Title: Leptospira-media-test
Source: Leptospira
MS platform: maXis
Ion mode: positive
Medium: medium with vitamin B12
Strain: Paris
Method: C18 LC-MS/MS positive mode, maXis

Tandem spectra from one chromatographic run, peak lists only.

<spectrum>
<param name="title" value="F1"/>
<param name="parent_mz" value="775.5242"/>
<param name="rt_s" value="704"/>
<mass>775.5207 312.2971 311.2951 284.2668 283.2633 133.0864</mass>
<intensity>100 7 31 8 36 4</intensity>
</spectrum>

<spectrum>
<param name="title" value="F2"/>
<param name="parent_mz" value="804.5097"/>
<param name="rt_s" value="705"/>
<mass>804.5068 775.5146 339.0979 312.3019 311.2953 295.0686 284.2694 283.2641 267.2761 239.2393</mass>
<intensity>100 8 7 15 81 7 22 91 10 7</intensity>
</spectrum>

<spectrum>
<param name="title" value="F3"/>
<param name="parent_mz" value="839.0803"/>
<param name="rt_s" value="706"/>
<mass>754.0117 753.5078 525.2782 481.2681 437.2414 312.3007 311.2952 284.2657 283.2653 133.0871</mass>
<intensity>10 7 9 5 5 27 91 18 100 16</intensity>
</spectrum>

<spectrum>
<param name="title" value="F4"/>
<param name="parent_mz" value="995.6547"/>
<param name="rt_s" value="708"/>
<mass>995.6511 993.6718 481.2620 312.2976 311.2954 309.2835 284.2673 283.2654 133.0882 87.0426</mass>
<intensity>100 4 5 16 58 5 15 68 13 4</intensity>
</spectrum>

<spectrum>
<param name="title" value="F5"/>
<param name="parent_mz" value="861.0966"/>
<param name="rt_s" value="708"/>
<mass>776.5276 776.0182 775.5244 525.2950 481.2609 312.2978 311.2967 284.2697 283.2648 133.0837</mass>
<intensity>9 20 20 9 10 23 100 18 100 14</intensity>
</spectrum>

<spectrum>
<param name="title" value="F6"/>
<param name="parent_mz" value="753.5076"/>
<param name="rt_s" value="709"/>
<mass>753.5094 312.3058 311.2978 284.2697 283.2642 109.1051</mass>
<intensity>100 8 22 4 13 4</intensity>
</spectrum>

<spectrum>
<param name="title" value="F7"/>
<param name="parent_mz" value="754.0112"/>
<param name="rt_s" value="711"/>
<mass>754.0040 750.5010 311.2939 283.2603</mass>
<intensity>100 5 21 27</intensity>
</spectrum>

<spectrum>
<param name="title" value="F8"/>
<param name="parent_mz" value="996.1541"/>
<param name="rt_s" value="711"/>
<mass>996.1496 993.6702 993.1650 908.1022 437.2325 312.3007 311.2956 284.2686 283.2657 133.0851</mass>
<intensity>100 5 6 8 5 11 66 16 42 9</intensity>
</spectrum>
